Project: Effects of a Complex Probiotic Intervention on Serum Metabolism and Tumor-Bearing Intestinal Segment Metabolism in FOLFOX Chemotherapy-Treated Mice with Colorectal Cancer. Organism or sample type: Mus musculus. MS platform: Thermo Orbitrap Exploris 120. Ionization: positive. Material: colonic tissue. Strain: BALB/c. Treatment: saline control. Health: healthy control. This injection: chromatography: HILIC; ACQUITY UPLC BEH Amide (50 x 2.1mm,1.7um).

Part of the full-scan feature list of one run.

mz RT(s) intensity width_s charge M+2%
315.080 284 2.5e5 11 - -
451.240 285 4.7e5 8 3 -
300.683 286 6.9e5 3 2 -
413.256 286 3.3e5 3 - -
346.009 286 2.7e5 10 - -
358.185 286 3.1e5 6 - -
673.299 286 2.4e5 4 2 -
480.778 287 4.8e5 3 2 -
197.101 288 5.9e5 13 - -
295.078 288 2.7e5 7 - -
328.695 288 2.6e6 4 2 -
116.070 290 2.2e6 34 - -
147.076 290 1.4e6 32 - -
130.050 290 4.7e5 30 - -
128.070 290 4.5e5 34 - -
305.186 290 2.3e5 36 - -
133.097 290 9.3e5 19 1 -
115.086 290 2.4e5 30 - -
158.092 291 2.6e6 12 1 -
189.135 291 1.9e6 18 1 11
176.116 291 1.5e6 13 - -
157.080 291 6.2e5 32 - -
84.081 291 5.2e5 15 - -
561.285 291 3.2e5 4 2 -
169.094 291 3.0e5 9 - -
336.087 291 2.8e5 32 - -
157.108 291 2.5e5 15 - -
130.086 292 1.5e6 11 1 -
301.152 292 1.1e6 3 1 -
325.160 292 8.3e5 7 1 -
364.203 292 6.2e5 3 2 -
279.686 292 3.0e5 6 2 -
252.163 292 2.5e5 6 - -
185.115 294 4.1e5 9 2 -
514.292 295 5.5e5 4 2 -
457.914 295 3.1e5 3 - -
240.111 296 5.9e5 4 - -
110.071 296 5.1e5 31 - -
491.763 296 2.4e5 3 2 -
148.060 297 7.2e5 30 - -
916.388 297 3.4e5 4 - -
152.071 297 5.1e5 94 - -
385.717 297 3.4e5 3 2 -
161.128 298 2.1e6 4 1 -
341.218 298 4.7e5 10 1 -
144.102 298 2.5e5 4 - -
233.642 299 3.2e5 5 2 -
151.061 300 3.6e5 92 - -
193.132 301 2.4e5 5 - -
175.143 303 4.2e5 10 1 -
278.881 303 3.1e5 35 - -
179.128 303 2.7e5 6 2 -
243.158 304 6.7e5 4 2 -
208.156 304 2.9e5 13 - -
369.250 306 3.2e6 6 1 2
188.176 306 2.7e6 37 1 -
226.180 306 3.1e5 38 - -
262.907 307 3.3e5 35 - -
122.081 308 9.8e5 41 - -
251.166 308 3.2e5 6 2 -
151.625 309 1.9e6 6 2 -
276.196 309 4.7e5 34 1 -
106.086 309 3.0e5 39 - -
288.253 309 2.8e5 37 - -
126.055 309 2.5e5 52 - -
104.070 310 5.6e5 39 - -
74.060 310 5.0e5 36 - -
228.196 310 4.5e5 36 1 -
300.892 310 2.4e5 23 - -
142.948 311 6.4e5 38 - -
123.055 311 2.7e5 41 - -
616.177 311 2.5e5 9 1 -
114.066 312 2.4e6 33 - -
158.922 312 3.9e5 39 - -
83.060 313 3.7e6 42 - -
97.076 313 1.3e6 40 1 -
220.925 313 3.6e5 17 - -
111.092 313 3.4e5 39 - -
164.930 315 3.0e5 30 - -
177.138 315 2.4e5 21 1 -
146.980 316 5.8e5 53 1 -
165.138 316 2.5e5 17 1 -
120.081 316 4.3e5 24 1 -
137.107 316 2.7e5 23 - -
180.904 317 2.8e5 25 - -
158.165 319 2.3e6 42 - -
72.081 319 7.9e5 50 - -
89.107 319 4.8e5 31 - -
146.165 320 3.7e5 21 1 -
130.159 326 9.6e5 13 1 -
83.060 328 2.0e6 15 - -
74.096 337 1.6e6 16 - -
74.096 341 2.6e6 8 - -
139.915 341 4.5e5 18 - -
83.060 344 1.7e6 5 - -
74.096 349 3.7e6 7 - -
